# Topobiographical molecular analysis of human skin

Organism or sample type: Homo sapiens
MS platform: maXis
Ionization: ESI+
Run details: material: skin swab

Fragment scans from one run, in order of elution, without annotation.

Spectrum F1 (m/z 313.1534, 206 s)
- above 70% of base peak: 149.0590
- 30-70%: 105.0331
- 10-30%: 143.1030, 183.1022, 211.0763, 225.1078
- below 10%: 91.0521, 275.1940, 276.2045, 279.1583

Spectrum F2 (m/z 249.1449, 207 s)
- above 70% of base peak: 249.1456
- 10-30%: 119.0854, 155.1048, 233.1598
- below 10%: 137.0533, 145.0977, 147.0898, 175.1084, 218.0989, 247.0959

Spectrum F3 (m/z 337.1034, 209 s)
- above 70% of base peak: 337.1030
- 10-30%: 335.1802
- below 10%: 153.0909, 175.0268, 185.0967, 221.0625, 301.1685, 313.1295, 317.1884, 318.1841

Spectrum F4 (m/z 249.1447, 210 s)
- above 70% of base peak: 249.1457
- below 10%: 91.0502, 115.0522, 121.0263, 123.0380, 123.0777, 133.1022, 203.0975, 241.1257, 247.0859

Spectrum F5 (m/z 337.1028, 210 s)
- above 70% of base peak: 337.1034
- 10-30%: 335.1802
- below 10%: 109.0694, 174.9821, 201.0936, 226.0983, 247.0842, 319.1913, 321.1237, 335.1427

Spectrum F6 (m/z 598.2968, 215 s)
- above 70% of base peak: 598.2960
- 30-70%: 184.0722
- 10-30%: 124.9996
- below 10%: 98.9873, 125.0959, 185.0739, 265.1461, 567.3475, 595.3533, 596.3749

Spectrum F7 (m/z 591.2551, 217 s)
- above 70% of base peak: 365.1353
- 10-30%: 249.1057, 277.1328, 313.1016, 365.1884, 366.1394, 417.9303
- below 10%: 133.0999, 199.1176, 363.1720

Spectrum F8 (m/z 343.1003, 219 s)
- above 70% of base peak: 163.0744
- 10-30%: 105.0333, 164.0769, 181.0494, 275.2011, 293.2128, 309.2029
- below 10%: 155.1088, 291.1882, 305.1736

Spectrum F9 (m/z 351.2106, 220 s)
- above 70% of base peak: 351.2127
- 10-30%: 349.1955
- below 10%: 123.0416, 127.0776, 143.0336, 194.1058, 209.0862, 299.2016, 335.1866, 349.1590

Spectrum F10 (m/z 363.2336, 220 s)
- above 70% of base peak: 163.0744, 164.0773
- 30-70%: 105.0328, 345.2238
- 10-30%: 106.0345, 155.1073, 195.0982, 203.1305, 217.1420, 346.2297

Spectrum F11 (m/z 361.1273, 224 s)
- above 70% of base peak: 163.0747
- 10-30%: 105.0319, 164.0771, 329.0990, 359.2042
- below 10%: 153.0901, 165.0934, 209.1236, 327.2174, 361.1295

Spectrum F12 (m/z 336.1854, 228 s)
- above 70% of base peak: 336.1824
- 30-70%: 109.0238, 149.0626, 165.0878, 185.0697, 193.0984, 210.0821, 219.0688, 235.1342, 319.1495

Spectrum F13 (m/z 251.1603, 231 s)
- above 70% of base peak: 251.1610
- 10-30%: 105.0328, 249.1449
- below 10%: 127.1135, 129.0665, 155.1122, 193.0983, 215.0530, 217.1192, 217.9667

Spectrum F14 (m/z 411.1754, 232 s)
- above 70% of base peak: 217.0824
- below 10%: 105.0342, 183.0986, 218.0845, 219.0940, 232.1226, 235.0962, 305.0571, 374.2289, 375.2184

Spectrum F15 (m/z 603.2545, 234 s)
- above 70% of base peak: 365.1362
- 10-30%: 261.1067, 366.1372
- below 10%: 167.0774, 262.1103, 322.0435, 367.1385, 367.1704, 367.2093, 384.9039

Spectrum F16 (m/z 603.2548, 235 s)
- above 70% of base peak: 365.1360
- 30-70%: 366.1427, 387.1424
- 10-30%: 125.0931, 194.0832, 234.7991, 261.1076, 293.2037, 388.1429, 422.2619

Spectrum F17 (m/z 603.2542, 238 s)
- above 70% of base peak: 365.1353
- 10-30%: 261.1090, 366.1374
- below 10%: 93.0703, 262.1112, 363.2096, 365.0912, 367.1079, 385.1211, 393.2449

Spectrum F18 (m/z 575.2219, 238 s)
- above 70% of base peak: 337.1045
- 30-70%: 261.1053, 338.1056
- 10-30%: 307.1913, 358.0844
- below 10%: 195.1010, 262.1108, 339.1097, 340.0667, 573.2919

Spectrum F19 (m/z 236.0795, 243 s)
- above 70% of base peak: 163.0750
- 30-70%: 105.0332
- 10-30%: 117.0910, 236.0790

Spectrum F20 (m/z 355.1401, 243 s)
- above 70% of base peak: 236.0798
- 10-30%: 258.1009, 355.1385
- below 10%: 145.0157, 155.0704, 159.0678, 237.0798, 273.0661, 291.0760, 353.1925

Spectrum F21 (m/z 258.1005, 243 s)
- above 70% of base peak: 163.0750, 239.1274
- 30-70%: 105.0331, 258.1005
- 10-30%: 117.0906, 164.0780, 240.1302
- below 10%: 106.0357, 197.0108, 241.1304

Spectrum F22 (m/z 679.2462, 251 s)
- above 70% of base peak: 337.1028, 365.1328
- 30-70%: 366.1375
- 10-30%: 95.0505, 141.0882, 211.1497, 283.1625, 338.1087, 367.1418, 677.3239

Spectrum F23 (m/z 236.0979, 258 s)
- above 70% of base peak: 163.0742
- 10-30%: 105.0325, 177.0881, 234.0759, 236.0951
- below 10%: 91.0558, 119.0875, 123.0667, 179.0714, 193.0928

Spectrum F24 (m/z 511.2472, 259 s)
- above 70% of base peak: 511.2493
- 10-30%: 125.0969, 135.0797, 223.1335, 223.1691, 255.1133, 363.2010, 493.3316, 508.3053, 509.2788

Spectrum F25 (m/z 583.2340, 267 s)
- above 70% of base peak: 583.2360
- 10-30%: 111.0809, 119.0941, 143.0824, 156.1042, 253.1863, 337.1039, 403.2547, 580.3184, 581.3564

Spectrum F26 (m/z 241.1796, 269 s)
- above 70% of base peak: 163.0742
- 30-70%: 105.0326
- 10-30%: 164.0802
- below 10%: 107.0523, 125.0937, 143.1072, 167.1119, 193.1211, 195.1037, 239.0855

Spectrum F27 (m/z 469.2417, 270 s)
- above 70% of base peak: 469.2443
- 30-70%: 261.1098
- 10-30%: 121.1007, 127.0754, 165.0929, 207.0995, 227.1316, 466.2548, 466.3023, 467.2239

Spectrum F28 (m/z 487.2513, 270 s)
- above 70% of base peak: 227.1265, 469.2407
- 30-70%: 245.1394, 470.2458
- 10-30%: 107.0858, 133.1005, 189.1093, 281.1409, 299.1482, 451.2292

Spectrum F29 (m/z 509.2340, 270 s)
- above 70% of base peak: 509.2363
- 10-30%: 181.1340, 239.0834, 471.3445, 477.2807, 507.2590, 507.2993
- below 10%: 123.0778, 125.0931, 183.1065

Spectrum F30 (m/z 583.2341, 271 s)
- above 70% of base peak: 583.2352
- 10-30%: 227.1292, 267.1897, 345.1677, 377.2260, 523.2180, 549.2966, 580.3492, 581.2886, 581.3588

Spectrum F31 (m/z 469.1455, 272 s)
- above 70% of base peak: 469.1463
- below 10%: 233.0759, 261.1072, 333.2021, 421.1527, 437.3240, 453.2752, 453.3250, 466.2486, 467.2224

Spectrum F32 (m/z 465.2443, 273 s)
- above 70% of base peak: 465.2448
- 10-30%: 149.0588, 227.1267, 341.1012, 463.2737
- below 10%: 145.1016, 149.0224, 241.1441, 429.2464, 430.2504

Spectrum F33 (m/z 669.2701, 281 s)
- above 70% of base peak: 669.2717
- 10-30%: 129.0665, 143.0846, 167.1068, 169.1000, 337.1952, 353.1900, 353.2256, 365.1297, 666.3697

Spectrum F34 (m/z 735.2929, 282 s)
- above 70% of base peak: 735.2981
- 10-30%: 129.0665, 221.1157, 288.2037, 423.2076, 679.3990, 709.4091, 733.4036
- below 10%: 95.0881, 733.4562

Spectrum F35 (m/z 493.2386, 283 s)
- above 70% of base peak: 493.2399
- 10-30%: 491.2658
- below 10%: 158.0977, 205.0666, 261.1032, 409.1851, 429.2518, 473.2828, 475.3019, 485.2137

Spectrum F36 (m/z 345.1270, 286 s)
- above 70% of base peak: 163.0745, 345.1298
- 30-70%: 105.0333
- below 10%: 106.0360, 120.9979, 123.0794, 164.0812, 249.0876, 267.1150, 286.2867

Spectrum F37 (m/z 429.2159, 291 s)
- above 70% of base peak: 429.2147
- 30-70%: 327.1482, 393.2595
- 10-30%: 293.2056, 298.1149, 341.1627, 394.2648, 400.1715, 413.2491, 414.1956

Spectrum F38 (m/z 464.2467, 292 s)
- above 70% of base peak: 147.1162, 387.1965
- 30-70%: 207.1377
- 10-30%: 109.0635, 117.0720, 119.0851, 120.0877, 145.1018, 148.1182, 388.2028

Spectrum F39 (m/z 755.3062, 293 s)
- above 70% of base peak: 755.3064
- 10-30%: 253.1615
- below 10%: 145.1193, 157.0981, 181.1002, 215.1455, 225.1278, 376.2281, 439.2342, 719.3887

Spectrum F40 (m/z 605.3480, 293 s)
- above 70% of base peak: 365.1342
- 30-70%: 227.1257
- 10-30%: 107.0832, 125.0953, 261.1086, 337.1049, 366.1356, 401.2138, 603.3406, 603.3823

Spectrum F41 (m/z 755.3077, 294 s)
- above 70% of base peak: 755.3085
- 10-30%: 129.0733, 753.3886
- below 10%: 123.0792, 132.0903, 169.1023, 181.0992, 313.1696, 395.1946, 455.1927

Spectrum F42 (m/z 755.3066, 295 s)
- above 70% of base peak: 755.3074
- 10-30%: 193.1014, 195.1145
- below 10%: 131.0858, 145.1015, 149.0946, 196.1203, 253.1530, 515.2313, 541.5042

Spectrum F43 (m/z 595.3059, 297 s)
- above 70% of base peak: 595.3106
- 10-30%: 337.1018, 593.3282
- below 10%: 122.0820, 165.0920, 279.1616, 338.1074, 407.2029, 557.3179, 577.3698

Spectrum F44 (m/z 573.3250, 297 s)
- above 70% of base peak: 337.1011, 555.3116
- 30-70%: 365.1335, 369.2249, 413.2164, 556.3158
- 10-30%: 227.1266, 261.1123, 385.2202, 557.3278

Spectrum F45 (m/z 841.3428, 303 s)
- above 70% of base peak: 841.3480
- 10-30%: 221.1315
- below 10%: 105.0704, 155.0836, 182.0957, 231.1180, 279.1696, 286.2729, 837.4073, 839.4260

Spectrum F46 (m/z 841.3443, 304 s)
- above 70% of base peak: 841.3457
- 10-30%: 117.0676, 119.0862, 131.0821, 167.0862, 481.2170, 541.2341, 837.3876
- below 10%: 155.0871, 839.4328

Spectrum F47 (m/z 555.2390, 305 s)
- above 70% of base peak: 555.2410
- 10-30%: 91.0521, 227.1259
- below 10%: 109.0653, 119.0835, 319.1898, 505.3528, 523.3646, 537.3508, 553.3419

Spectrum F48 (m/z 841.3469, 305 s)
- above 70% of base peak: 841.3470
- 10-30%: 157.0995, 221.1345, 541.2361
- below 10%: 129.0734, 167.0841, 279.1764, 421.2021, 481.2179, 839.4613

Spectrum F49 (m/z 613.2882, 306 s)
- above 70% of base peak: 613.2902
- 10-30%: 227.0598, 245.0663, 263.0835, 267.0890, 285.1116, 385.2163, 563.4007, 593.2999, 611.3459

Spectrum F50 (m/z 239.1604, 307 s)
- above 70% of base peak: 163.0754
- 30-70%: 105.0332, 239.1614
- below 10%: 97.1064, 109.9766, 123.0469, 127.1000, 164.0793, 166.0676, 198.1876

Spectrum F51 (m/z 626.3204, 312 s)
- above 70% of base peak: 626.3218
- 10-30%: 293.1696
- below 10%: 111.0811, 183.1021, 213.1099, 221.1897, 227.1098, 277.0742, 285.1876, 365.1484

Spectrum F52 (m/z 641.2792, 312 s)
- above 70% of base peak: 641.2859
- 30-70%: 245.0648
- 10-30%: 227.0591, 263.0800, 365.1251, 397.2143, 607.3137, 625.3582, 638.3901, 639.3490

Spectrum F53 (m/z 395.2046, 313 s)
- above 70% of base peak: 177.0906
- 10-30%: 105.0339, 178.0933, 201.1109, 273.1682
- below 10%: 111.0443, 123.0425, 129.0522, 274.1757, 377.1945

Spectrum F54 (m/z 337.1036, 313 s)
- above 70% of base peak: 337.1033
- 30-70%: 335.2163
- 10-30%: 259.1657
- below 10%: 109.0695, 149.0591, 165.0981, 249.0890, 274.1632, 305.1738, 335.1745

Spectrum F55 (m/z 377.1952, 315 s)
- above 70% of base peak: 377.1953
- 30-70%: 177.0893
- 10-30%: 105.0330
- below 10%: 165.0893, 178.0943, 183.1028, 195.1000, 201.1118, 255.1619, 357.2243

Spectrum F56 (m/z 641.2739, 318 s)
- above 70% of base peak: 641.2768
- 10-30%: 144.0876, 161.0941, 638.3254, 639.3134, 639.3592
- below 10%: 157.1051, 199.1476, 335.2136, 638.4017

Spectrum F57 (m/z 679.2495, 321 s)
- above 70% of base peak: 365.1339
- 30-70%: 337.1024
- 10-30%: 338.1057, 366.1388
- below 10%: 125.0962, 339.1109, 365.1895, 365.2274, 367.1449, 427.2581

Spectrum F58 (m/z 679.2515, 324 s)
- above 70% of base peak: 365.1352
- 30-70%: 337.1042
- 10-30%: 338.1070, 366.1392
- below 10%: 159.1126, 163.0757, 209.1262, 367.1423, 421.2152, 440.2196

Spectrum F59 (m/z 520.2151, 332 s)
- above 70% of base peak: 149.0594
- 30-70%: 105.0330, 193.0841, 293.1007
- 10-30%: 163.0765, 184.0712, 194.0914, 294.1071, 337.1255
- below 10%: 164.0817

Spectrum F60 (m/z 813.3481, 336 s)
- above 70% of base peak: 813.3519
- below 10%: 117.0707, 131.0849, 143.0840, 145.1018, 251.1807, 311.1979, 371.2206, 513.2509, 809.4634

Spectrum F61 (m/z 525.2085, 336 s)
- above 70% of base peak: 525.2075
- below 10%: 147.1162, 164.0776, 261.1084, 295.1744, 365.1360, 489.3211, 491.3681, 523.2816, 523.3218

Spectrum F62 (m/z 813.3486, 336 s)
- above 70% of base peak: 813.3487
- 10-30%: 251.1784, 311.1998
- below 10%: 119.0853, 121.0992, 131.0835, 143.0862, 209.1294, 453.2155, 633.2642

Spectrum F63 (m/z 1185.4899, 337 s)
- above 70% of base peak: 1185.4902
- 10-30%: 259.1460, 885.3854, 945.4161, 946.4084, 1065.4581, 1066.4471, 1125.4684, 1126.4907, 1181.5353

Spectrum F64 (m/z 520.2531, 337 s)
- above 70% of base peak: 163.0758
- 30-70%: 117.0891
- 10-30%: 105.0330, 221.1156, 265.1041, 369.1324, 503.2301, 517.2499
- below 10%: 207.0654, 518.2326

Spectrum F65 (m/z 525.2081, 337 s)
- above 70% of base peak: 525.2076
- below 10%: 123.0799, 135.0857, 164.0827, 173.0936, 261.1042, 365.1255, 367.2506, 469.2573, 523.2952

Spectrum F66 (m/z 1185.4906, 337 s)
- above 70% of base peak: 1185.4939
- 10-30%: 443.2599, 945.4057, 946.4157, 1005.4365, 1065.4508, 1066.4503
- below 10%: 705.3231, 826.3723, 885.3802

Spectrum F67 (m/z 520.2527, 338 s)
- above 70% of base peak: 163.0752
- 30-70%: 105.0320, 117.0903, 184.0722, 221.1184
- 10-30%: 208.0795, 323.1501, 337.2738, 498.4849, 517.3129

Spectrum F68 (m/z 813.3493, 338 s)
- above 70% of base peak: 813.3527
- 10-30%: 105.0702, 123.0821, 125.0988, 129.0665, 143.0863, 209.1292, 227.1247, 312.2039
- below 10%: 251.1733

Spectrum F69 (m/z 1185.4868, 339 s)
- above 70% of base peak: 1185.4985
- 10-30%: 825.3590, 885.3829, 945.4062, 946.4084, 1005.4344, 1006.4354, 1065.4467, 1125.4827, 1181.5426

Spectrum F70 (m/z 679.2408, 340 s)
- above 70% of base peak: 365.1355
- 30-70%: 337.1044
- 10-30%: 338.1067, 351.1186, 366.1373
- below 10%: 122.0817, 149.0963, 229.0765, 661.3925, 677.4324

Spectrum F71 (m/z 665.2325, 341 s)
- above 70% of base peak: 351.1186
- 30-70%: 337.1028
- 10-30%: 352.1231, 365.1277, 663.3906
- below 10%: 347.2131, 353.1220, 533.3555, 633.3881, 663.3451

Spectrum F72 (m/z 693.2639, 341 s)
- above 70% of base peak: 351.1187, 365.1333
- 30-70%: 366.1400
- 10-30%: 349.2462, 352.1242, 378.1797, 638.3805, 674.4618, 679.3706
- below 10%: 117.0710

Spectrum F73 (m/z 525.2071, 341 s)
- above 70% of base peak: 525.2097
- 30-70%: 177.0908
- 10-30%: 101.0616, 105.0330, 129.0507, 201.1119, 361.2254, 377.1992, 489.3449, 491.2937

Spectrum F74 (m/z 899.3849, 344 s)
- above 70% of base peak: 899.3861
- 10-30%: 277.1935, 539.2609
- below 10%: 193.1012, 235.1485, 337.2153, 479.2376, 540.2578, 659.3118, 818.3946

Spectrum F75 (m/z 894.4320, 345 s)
- above 70% of base peak: 817.3862
- 30-70%: 143.0878, 277.1986, 818.3826, 894.4250
- 10-30%: 128.0621, 197.1353, 207.1110, 221.1334, 517.2822

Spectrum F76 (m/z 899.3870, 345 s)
- above 70% of base peak: 899.3876
- 10-30%: 129.0694
- below 10%: 91.0559, 201.1267, 207.1199, 222.1413, 277.1970, 479.2462, 579.3116, 896.4371

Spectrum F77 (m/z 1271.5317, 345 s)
- above 70% of base peak: 1271.5287
- 30-70%: 1091.4657, 1151.4817
- 10-30%: 117.0698, 181.0964, 851.3901, 1031.4478, 1152.4839, 1211.5103, 1212.5177

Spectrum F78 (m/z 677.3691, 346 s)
- above 70% of base peak: 365.1348
- 30-70%: 337.1039
- 10-30%: 366.1357, 677.3712
- below 10%: 105.0331, 173.0962, 333.2025, 338.1060, 367.1366, 515.3137

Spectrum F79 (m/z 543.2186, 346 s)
- above 70% of base peak: 543.2188
- 10-30%: 261.1100, 498.4928
- below 10%: 177.0952, 337.1009, 369.2155, 511.3523, 524.3702, 540.1983, 540.3989

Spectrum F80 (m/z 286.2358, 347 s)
- above 70% of base peak: 163.0747
- 30-70%: 105.0330
- 10-30%: 164.0776, 217.1944, 251.2004
- below 10%: 106.0357, 133.0998, 151.1097, 235.2038, 269.2204

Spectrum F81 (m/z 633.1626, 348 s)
- above 70% of base peak: 307.0935
- 30-70%: 349.0588
- 10-30%: 308.0972
- below 10%: 105.0323, 163.0721, 309.1008, 350.0632, 367.0700

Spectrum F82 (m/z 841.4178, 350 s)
- above 70% of base peak: 841.4197
- 10-30%: 201.1102, 641.3111
- below 10%: 101.0601, 111.0412, 129.0522, 441.2109, 623.2953, 695.3658, 839.4648

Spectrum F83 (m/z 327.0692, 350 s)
- above 70% of base peak: 152.0618, 285.2771
- 30-70%: 149.0582, 163.0758, 215.0280, 216.0235, 307.2682, 310.3082, 325.1584, 325.1919

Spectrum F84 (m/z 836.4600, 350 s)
- above 70% of base peak: 201.1113
- 30-70%: 129.0559, 273.1660, 401.2150, 601.3190, 801.4167, 802.4344, 836.4653
- 10-30%: 365.1306, 369.1528

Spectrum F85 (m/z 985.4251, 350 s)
- above 70% of base peak: 985.4258
- 10-30%: 141.0675, 981.4636
- below 10%: 91.0546, 363.2360, 543.2883, 603.3025, 625.3066, 745.3439, 983.5880

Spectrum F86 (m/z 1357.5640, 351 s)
- above 70% of base peak: 1357.5691
- 30-70%: 1237.5192, 1297.5427
- 10-30%: 1117.4801, 1177.5070, 1178.5096, 1238.5284, 1298.5516, 1299.5687, 1354.6066

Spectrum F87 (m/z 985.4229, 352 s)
- above 70% of base peak: 985.4290
- 10-30%: 119.0869, 131.0875, 143.0864, 145.1050, 193.1032, 981.4753, 982.4687
- below 10%: 169.1028, 625.2969

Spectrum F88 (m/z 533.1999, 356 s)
- above 70% of base peak: 362.1263
- 10-30%: 105.0331, 363.1284, 503.1382
- below 10%: 163.0751, 364.1264, 399.1076, 504.1412, 522.1478, 530.4124

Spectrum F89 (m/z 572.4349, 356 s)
- above 70% of base peak: 572.4363
- 30-70%: 555.4086
- 10-30%: 133.0855, 177.1123, 229.2140, 365.1336, 556.4144
- below 10%: 221.1392, 318.2692, 399.2197

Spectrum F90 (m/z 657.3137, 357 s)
- above 70% of base peak: 365.1345
- 10-30%: 366.1371, 623.4246, 624.4393, 641.4400
- below 10%: 119.0875, 296.2583, 367.1441, 605.4177, 643.4510

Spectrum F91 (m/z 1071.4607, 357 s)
- above 70% of base peak: 1071.4585
- 10-30%: 389.2478, 711.3423, 891.3981
- below 10%: 117.0677, 143.0815, 330.2321, 771.3470, 1066.4991, 1067.5188

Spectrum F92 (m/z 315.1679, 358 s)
- above 70% of base peak: 149.0580
- 10-30%: 105.0332, 150.0620, 315.1693
- below 10%: 106.0366, 192.0996, 245.2274, 279.2345, 313.1754, 313.2131

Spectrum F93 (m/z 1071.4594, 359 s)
- above 70% of base peak: 1071.4608
- 10-30%: 184.1270, 389.2466, 449.2650, 711.3397, 771.3530
- below 10%: 117.0705, 259.1527, 531.2637, 651.3108

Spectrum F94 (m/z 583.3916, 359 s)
- above 70% of base peak: 583.3916
- 30-70%: 581.3533
- 10-30%: 109.1027, 227.1329, 233.1900, 234.1948, 293.2048, 365.1318, 546.2522, 574.8772

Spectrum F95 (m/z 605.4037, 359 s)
- above 70% of base peak: 365.1359
- 30-70%: 337.1056, 605.4034
- 10-30%: 261.1104, 267.1609, 366.1347, 451.2128, 603.2726, 603.3383, 603.4130

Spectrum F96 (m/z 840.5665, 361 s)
- above 70% of base peak: 840.5685
- 10-30%: 233.1902, 365.1414
- below 10%: 115.0778, 135.1236, 183.1166, 195.0981, 321.1948, 529.3207, 824.5421

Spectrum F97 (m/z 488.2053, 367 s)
- above 70% of base peak: 317.1314
- 10-30%: 105.0335, 275.0799, 318.1326, 457.1722
- below 10%: 163.0751, 177.0893, 257.0681, 385.1188, 458.1769

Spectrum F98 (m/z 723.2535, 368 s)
- above 70% of base peak: 381.1080
- 10-30%: 382.1133, 383.1105
- below 10%: 105.0331, 122.0800, 293.2137, 366.1352

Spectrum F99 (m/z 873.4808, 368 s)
- above 70% of base peak: 873.4840
- 10-30%: 111.0436, 201.1096, 273.1665, 365.1371, 473.2802
- below 10%: 101.0563, 129.0529, 255.1588, 274.1719

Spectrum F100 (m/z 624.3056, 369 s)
- above 70% of base peak: 624.3063
- below 10%: 105.0351, 163.0736, 201.1099, 320.1394, 369.1494, 439.2747, 477.2381, 603.3304, 604.3268
